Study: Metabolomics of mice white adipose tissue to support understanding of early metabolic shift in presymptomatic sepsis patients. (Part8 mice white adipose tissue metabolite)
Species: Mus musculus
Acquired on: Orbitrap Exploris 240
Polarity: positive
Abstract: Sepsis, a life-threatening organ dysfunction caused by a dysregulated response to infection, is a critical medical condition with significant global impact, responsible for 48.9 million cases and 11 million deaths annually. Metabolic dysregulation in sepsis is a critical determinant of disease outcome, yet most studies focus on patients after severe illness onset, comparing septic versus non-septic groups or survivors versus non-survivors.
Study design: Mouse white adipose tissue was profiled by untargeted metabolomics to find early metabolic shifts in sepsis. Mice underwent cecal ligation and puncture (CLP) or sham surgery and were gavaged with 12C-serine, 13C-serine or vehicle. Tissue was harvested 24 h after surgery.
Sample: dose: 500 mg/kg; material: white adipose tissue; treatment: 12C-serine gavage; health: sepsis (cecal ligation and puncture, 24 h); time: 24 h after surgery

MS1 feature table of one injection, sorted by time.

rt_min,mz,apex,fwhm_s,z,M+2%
8.50,91.054,1.0e5,21,-,-
8.50,476.307,9.5e4,15,-,-
8.50,239.127,8.4e4,4,-,-
8.51,186.185,3.8e5,3,-,-
8.51,199.133,6.8e4,9,-,-
8.52,263.222,5.0e5,3,-,-
8.52,315.135,3.2e5,3,-,-
8.52,565.354,9.3e4,7,-,-
8.52,207.159,8.4e4,9,-,-
8.52,528.767,7.1e4,5,-,-
8.52,283.226,6.4e4,9,-,-
8.53,294.206,3.8e5,4,-,-
8.53,320.243,3.7e5,6,-,-
8.53,175.112,1.3e5,3,-,-
8.53,335.220,1.2e5,13,-,-
8.53,298.207,9.4e4,20,-,-
8.53,133.101,7.6e4,5,-,-
8.53,294.920,7.0e4,8,-,-
8.54,230.211,3.8e5,5,-,-
8.54,367.245,2.2e5,3,-,-
8.54,327.253,1.6e5,4,-,-
8.54,313.237,1.4e5,7,-,-
8.54,103.075,1.1e5,17,-,-
8.54,215.164,1.0e5,5,-,-
8.54,252.194,8.5e4,3,-,-
8.54,587.366,7.5e4,14,-,-
8.54,230.183,7.1e4,4,-,-
8.54,399.272,7.0e4,3,-,-
8.55,253.214,2.5e5,8,-,-
8.55,594.396,1.9e5,3,-,-
8.55,478.322,9.3e4,3,-,-
8.55,134.959,8.4e4,20,-,-
8.55,309.242,7.2e4,6,-,-
8.55,699.266,6.4e4,7,-,-
8.55,495.224,6.0e4,7,-,-
8.57,382.295,1.6e5,3,-,-
8.57,281.173,1.2e5,5,-,-
8.57,219.195,1.0e5,4,-,-
8.57,190.077,8.7e4,24,-,-
8.57,350.947,6.6e4,6,-,-
8.57,376.342,6.4e4,9,-,-
8.58,581.356,1.3e5,3,-,-
8.58,339.217,1.0e5,3,-,-
8.59,316.321,1.1e5,8,-,-
8.59,288.253,8.1e4,5,-,-
8.59,281.912,7.9e4,18,-,-
8.59,296.899,6.6e4,5,-,-
8.59,297.082,5.2e4,7,-,-
8.60,537.330,1.4e5,3,-,-
8.60,414.228,1.4e5,3,-,-
8.60,559.343,1.2e5,3,2,-
8.60,197.117,7.3e4,8,-,-
8.60,263.200,6.9e4,6,-,-
8.60,213.160,6.7e4,13,-,-
8.61,271.227,1.5e5,13,-,-
8.61,704.010,9.7e4,15,-,-
8.61,481.817,7.3e4,9,-,-
8.61,285.298,6.2e4,5,-,-
8.62,241.216,2.0e5,23,-,-
8.62,215.093,1.2e5,55,-,-
8.62,146.974,9.9e4,31,-,-
8.62,282.279,9.3e4,21,-,-
8.62,88.022,7.6e4,7,-,-
8.62,387.214,6.4e4,3,-,-
8.62,249.206,6.4e4,11,-,-
8.62,258.214,6.4e4,3,-,-
8.62,285.206,6.0e4,3,-,-
8.63,213.185,1.5e5,19,-,-
8.63,279.195,1.3e5,13,-,-
8.63,452.322,8.6e4,3,-,-
8.63,251.164,7.1e4,5,-,-
8.64,332.331,9.9e4,3,-,-
8.64,72.044,8.8e4,20,-,-
8.64,139.075,6.8e4,6,-,-
8.64,438.379,6.7e4,5,-,-
8.64,503.822,6.2e4,3,-,-
8.65,247.167,2.0e5,3,-,-
8.65,415.211,1.1e5,12,-,-
8.65,341.244,8.5e4,3,-,-
8.65,275.258,8.2e4,23,-,-
8.65,153.127,7.3e4,13,-,-
8.65,144.983,6.7e4,7,-,-
8.66,129.055,6.0e5,3,-,-
8.66,264.873,2.4e5,82,-,-
8.66,255.123,1.7e5,3,-,-
8.66,337.246,1.5e5,6,-,-
8.66,233.190,1.0e5,6,-,-
8.66,372.893,9.7e4,21,-,-
8.66,327.253,7.9e4,5,-,-
8.66,535.335,6.8e4,5,-,-
8.66,215.127,5.8e4,9,-,-
8.68,87.044,5.9e5,4,-,-
8.68,101.060,3.3e5,5,-,-
8.68,316.321,2.0e5,3,-,-
8.68,281.138,1.5e5,5,-,-
8.68,437.194,1.4e5,4,-,-
8.68,323.222,1.2e5,3,-,-
8.68,133.050,1.0e5,3,-,-
8.68,87.085,9.0e4,11,-,-
8.68,136.990,7.5e4,5,-,-
8.68,148.097,7.1e4,7,-,-
8.68,441.298,6.9e4,6,-,-
8.68,175.096,5.4e4,5,-,-
8.69,313.310,7.7e4,8,-,-
8.69,528.768,7.0e4,7,-,-
8.69,482.405,6.7e4,6,-,-
8.70,332.280,4.9e5,3,-,-
8.70,297.242,4.8e5,4,-,-
8.70,337.235,4.4e5,3,-,-
8.70,382.296,4.1e5,3,-,-
8.70,279.232,3.9e5,4,-,-
8.70,315.253,3.6e5,3,-,-
8.70,163.148,1.4e5,3,-,-
8.70,187.133,9.1e4,9,-,-
8.70,144.065,7.6e4,20,-,-
8.70,84.044,7.3e4,13,-,-
8.70,199.126,7.0e4,6,-,-
8.70,230.183,6.6e4,7,-,-
8.71,181.159,1.9e5,4,-,-
8.71,88.112,1.1e5,41,-,-
8.71,426.277,8.5e4,6,-,-
8.71,392.288,7.5e4,13,-,-
8.71,287.269,7.5e4,15,-,-
8.71,686.439,6.0e4,7,-,-
8.72,543.340,1.1e5,6,2,-
8.72,113.096,8.2e4,18,-,-
8.73,221.190,1.6e5,5,-,-
8.74,288.253,2.6e5,4,-,-
8.74,186.185,2.3e5,3,-,-
8.74,98.079,6.6e4,5,-,-
8.75,683.293,1.6e5,55,-,-
8.75,343.154,1.1e5,3,-,-
8.75,265.216,7.8e4,11,-,-
8.76,212.201,5.4e5,3,-,-
8.76,161.096,5.3e5,5,-,-
8.76,219.174,4.9e5,7,-,-
8.76,279.204,3.3e5,3,-,-
8.76,98.984,3.1e5,3,-,-
8.76,163.075,2.8e5,4,-,-
8.76,155.047,1.9e5,3,-,-
8.76,193.122,1.8e5,7,-,-
8.76,447.346,1.5e5,59,-,-
8.76,553.407,1.4e5,13,-,-
8.76,119.086,1.0e5,3,-,-
8.77,177.127,3.6e5,7,-,-
8.77,211.109,3.4e5,6,-,-
8.77,275.222,2.6e5,55,-,-
8.77,331.284,1.8e5,59,-,-
8.77,255.232,1.7e5,61,-,-
8.77,135.080,1.1e5,10,-,-
8.79,359.316,2.5e5,60,-,-
8.79,269.211,2.3e5,2,-,-
8.79,371.315,1.3e5,56,-,-
8.80,613.169,5.7e5,5,-,-
8.80,341.278,2.5e5,4,-,-
8.81,868.656,5.6e5,4,1,-
8.81,840.645,4.3e5,3,-,-
8.81,426.322,4.2e5,3,-,-
8.81,499.265,3.8e5,3,-,-
8.81,91.961,3.7e5,2,-,-
8.81,107.586,3.1e5,4,-,-
8.81,498.257,3.0e5,3,-,-
8.81,128.071,2.1e5,7,-,-
8.82,878.546,5.4e5,3,-,-
8.82,646.436,5.2e5,4,-,-
8.82,846.609,4.9e5,3,-,-
8.82,839.640,4.7e5,3,-,-
8.82,427.328,4.1e5,4,-,-
8.82,497.272,4.1e5,4,-,-
8.82,394.303,4.0e5,4,-,-
8.82,509.389,3.9e5,3,-,-
8.82,864.087,3.5e5,4,-,-
8.82,91.736,3.2e5,3,-,-
8.83,316.321,5.7e5,3,-,-
8.83,474.354,4.8e5,4,-,-
8.83,503.290,4.7e5,5,-,-
8.83,457.358,4.3e5,5,-,-
8.83,431.319,4.0e5,4,-,-
8.83,760.584,2.1e5,8,-,-
8.83,535.226,1.9e5,4,-,-
8.84,603.213,3.1e5,5,-,-
8.85,681.997,1.6e5,7,-,-
8.85,282.883,1.1e5,23,-,-
8.85,153.091,1.1e5,12,-,-
8.86,387.214,5.4e5,3,-,-
8.86,248.258,5.0e5,4,-,-
8.86,380.300,3.4e5,2,-,-
8.86,239.070,2.7e5,3,-,-
8.86,328.215,1.6e5,3,-,-
8.86,548.452,1.1e5,12,-,-
8.87,195.102,5.5e5,4,-,-
8.87,265.216,4.6e5,3,-,-
8.87,310.201,2.5e5,4,-,-
8.87,351.100,2.4e5,3,-,-
8.87,215.093,1.4e5,24,-,-
8.87,189.112,9.9e4,7,-,-
8.87,295.226,9.4e4,7,-,-
8.88,223.097,3.9e5,3,-,-
8.88,177.091,2.0e5,3,-,-
8.88,226.141,1.3e5,12,-,-
8.88,200.128,8.8e4,11,-,-
8.89,269.248,5.2e5,5,1,-
8.89,332.292,3.3e5,7,-,-
8.89,198.185,9.4e4,10,-,-
8.91,309.119,2.4e5,3,-,-
8.91,248.900,1.2e5,5,-,-
8.91,733.518,7.8e4,5,-,-
8.91,84.044,7.0e4,9,-,-
8.91,193.143,6.7e4,9,-,-
8.92,251.128,2.8e5,3,-,-
8.92,445.277,1.8e5,4,-,-
8.92,327.265,1.5e5,3,-,-
8.92,326.146,1.5e5,4,-,-
8.92,195.174,9.8e4,3,-,-
8.92,97.065,9.8e4,12,-,-
8.92,275.258,9.5e4,4,-,-
8.92,513.322,9.1e4,3,-,-
8.92,325.200,9.1e4,8,-,-
8.92,217.068,8.7e4,11,-,-
8.92,99.044,7.8e4,9,-,-
8.92,337.272,7.5e4,3,-,-
8.93,203.128,5.0e5,4,-,-
8.93,281.173,4.1e5,3,-,-
8.93,378.249,3.6e5,3,-,-
8.93,143.070,2.5e5,5,-,-
8.93,111.044,2.1e5,3,-,-
8.93,374.327,1.5e5,3,-,-
8.93,115.075,1.0e5,11,-,-
8.93,89.071,8.9e4,9,-,-
8.93,313.330,7.3e4,8,-,-
8.93,246.862,7.0e4,7,-,-
8.94,299.062,5.1e5,3,-,-
8.94,360.324,4.7e5,13,1,-
8.94,299.079,4.1e5,3,-,-
8.94,411.094,3.5e5,3,-,-
8.94,149.045,3.5e5,3,-,-
8.94,181.071,2.8e5,3,-,-
8.94,224.063,2.1e5,3,-,-
8.94,146.081,1.2e5,22,-,-
8.94,236.072,1.1e5,9,-,-
8.94,290.926,9.1e4,7,-,-
8.94,249.206,8.0e4,5,-,-
8.94,255.158,6.5e4,3,-,-
8.95,189.978,1.1e5,13,-,-
8.95,134.959,9.8e4,10,-,-
8.95,609.380,9.4e4,6,-,-
8.95,251.164,9.2e4,4,-,-
8.95,372.892,8.8e4,9,-,-
8.95,127.075,8.3e4,5,-,-
8.95,472.780,7.8e4,10,-,-
8.96,278.888,1.6e5,13,-,-
8.96,256.227,1.3e5,3,-,-
8.96,357.147,9.7e4,3,-,-
8.96,315.134,9.0e4,9,-,-
8.96,257.247,6.6e4,5,-,-
8.97,330.210,2.2e5,6,-,-
8.97,332.860,1.3e5,20,-,-
8.97,282.279,1.0e5,7,-,-
8.97,221.154,9.9e4,8,-,-
8.97,125.096,9.1e4,8,-,-
8.97,446.802,7.9e4,5,-,-
8.97,130.123,7.6e4,9,-,-
8.97,86.060,7.4e4,10,-,-
8.97,185.154,7.1e4,5,-,-
8.98,233.211,5.3e5,3,-,-
8.98,181.050,4.4e5,4,-,-
8.98,359.291,3.5e5,5,-,-
8.98,317.115,3.4e5,4,-,-
8.98,115.039,1.9e5,13,-,-
8.98,207.174,1.8e5,13,-,-
8.98,190.077,1.0e5,9,-,-
8.98,335.165,1.0e5,5,-,-
8.98,699.265,9.4e4,4,-,-
8.98,143.107,6.8e4,6,-,-
8.99,332.331,3.2e5,4,-,-
8.99,237.185,1.1e5,11,-,-
8.99,255.195,8.7e4,4,-,-
8.99,98.079,7.3e4,9,-,-
9.00,381.298,3.5e5,12,-,-
9.00,217.143,3.2e5,5,-,-
9.00,281.173,3.0e5,4,-,-
9.00,186.121,2.8e5,4,-,-
9.00,137.096,8.1e4,6,-,-
9.00,467.875,8.0e4,6,-,-
9.01,129.055,3.6e5,3,-,-
9.01,277.237,3.1e5,3,-,-
9.01,87.077,2.0e5,12,-,-
9.01,654.259,1.2e5,10,-,-
9.01,394.280,1.2e5,3,-,-
9.01,415.210,9.6e4,3,-,-
9.01,267.268,7.8e4,10,-,-
9.03,359.243,3.0e5,5,-,-
9.03,294.264,8.0e4,3,-,-
9.03,507.793,7.6e4,5,-,-
9.03,70.065,7.2e4,8,-,-
9.04,293.209,2.3e5,5,-,-
9.04,226.217,1.2e5,5,-,-
9.04,213.160,8.4e4,12,-,-
9.04,89.085,6.7e4,5,-,-
9.05,225.148,7.1e4,5,-,-
9.06,399.179,1.5e5,3,-,-
9.06,135.080,1.5e5,7,-,-
9.06,410.292,1.4e5,5,-,-
9.06,146.974,1.1e5,13,-,-
9.07,355.215,3.9e5,3,-,-
9.07,183.174,2.4e5,6,-,-
9.07,316.321,2.1e5,3,-,-
9.07,513.322,1.3e5,14,-,-
9.07,557.348,1.1e5,16,-,-
9.07,356.248,1.1e5,4,-,-
9.07,520.333,1.0e5,13,-,-
9.07,243.195,9.1e4,19,-,-
9.07,70.073,7.8e4,9,-,-
9.08,357.244,5.2e5,5,-,-
9.08,411.253,2.4e5,4,-,-
9.08,131.070,2.2e5,6,-,-
9.08,399.250,1.3e5,3,-,-
9.09,397.237,5.8e5,6,1,-
9.09,375.255,3.3e5,5,-,-
9.09,406.297,3.3e5,5,-,-
9.09,394.316,1.7e5,3,-,-
9.09,659.983,1.7e5,16,-,-
9.09,689.492,1.3e5,9,-,-
9.09,449.183,1.0e5,3,-,-
9.10,415.247,3.4e5,5,-,-
9.10,746.612,2.1e5,3,-,-
9.10,235.169,1.5e5,23,-,-
9.10,422.348,1.5e5,4,-,-
9.10,193.122,8.4e4,9,-,-
9.11,503.822,1.1e5,16,-,-
9.11,364.834,9.4e4,23,-,-
9.12,297.082,5.0e5,5,-,-
9.12,299.062,2.2e5,3,-,-
9.12,659.482,1.9e5,22,-,-
9.12,281.247,1.5e5,149,-,-
9.12,253.143,1.2e5,13,-,-
9.12,125.096,1.1e5,9,-,-
9.14,592.128,2.7e5,3,-,-
9.14,163.112,1.9e5,9,-,-
9.14,299.258,1.1e5,8,-,-
9.14,199.126,9.0e4,7,-,-
9.15,421.323,6.0e5,4,1,-
9.15,345.309,1.9e5,3,-,-
9.15,437.297,1.6e5,3,-,-
9.15,344.303,1.5e5,3,-,-
9.15,116.071,1.3e5,23,-,-
9.15,381.329,1.1e5,3,-,-
9.15,99.044,9.0e4,6,-,-
9.15,213.160,7.5e4,4,-,-
9.16,372.893,1.1e5,7,-,-
9.16,237.185,1.0e5,7,-,-
9.16,495.224,8.1e4,5,-,-
9.16,111.080,7.9e4,5,-,-
9.17,139.112,7.4e4,6,-,-
9.18,834.334,1.9e5,6,-,-
9.18,616.463,1.3e5,7,-,-
9.18,264.253,1.0e5,5,-,-
9.18,535.335,8.0e4,7,-,-
9.19,255.232,3.6e5,11,-,-
9.19,467.205,2.9e5,4,-,-
9.19,445.224,2.4e5,3,-,-
9.19,528.411,2.2e5,6,-,-
9.19,458.181,2.0e5,3,-,-
9.19,572.437,1.8e5,5,-,-
9.19,190.077,7.9e4,7,-,-
9.19,183.138,7.8e4,7,-,-
9.19,686.440,7.5e4,6,-,-
9.19,667.981,7.4e4,4,-,-
9.20,308.280,5.7e5,7,1,-
9.20,326.378,4.2e5,4,-,-
9.20,484.384,2.5e5,7,-,-
9.20,341.267,2.0e5,3,-,-
9.20,350.327,1.8e5,4,-,-
9.20,213.185,1.8e5,9,-,-
9.20,313.236,1.4e5,5,-,-
9.20,195.174,1.2e5,4,-,-
9.20,654.333,9.8e4,7,-,-
9.20,129.055,8.5e4,5,-,-
9.21,335.279,5.5e5,9,1,-
9.21,387.274,2.3e5,5,-,-
9.21,683.293,1.7e5,24,-,-
9.21,699.268,1.2e5,5,-,-
9.21,428.270,1.1e5,7,-,-
9.21,654.259,9.9e4,6,-,-
9.21,89.085,6.8e4,7,-,-
9.22,352.306,5.1e5,9,1,-
9.22,396.332,3.6e5,5,-,-
9.22,746.562,2.8e5,10,-,-
9.22,788.093,2.0e5,4,-,-
9.22,237.221,1.4e5,10,-,-
9.22,137.096,6.4e4,5,-,-
9.23,437.374,2.2e5,4,-,-
9.23,300.290,2.2e5,7,-,-
9.23,279.232,1.9e5,10,-,-
9.23,787.925,1.8e5,9,-,-
9.23,117.091,1.1e5,24,-,-
9.23,290.926,8.1e4,7,-,-
9.24,787.980,1.8e5,12,-,-
9.24,565.566,1.3e5,8,-,-
9.24,295.226,1.2e5,6,-,-
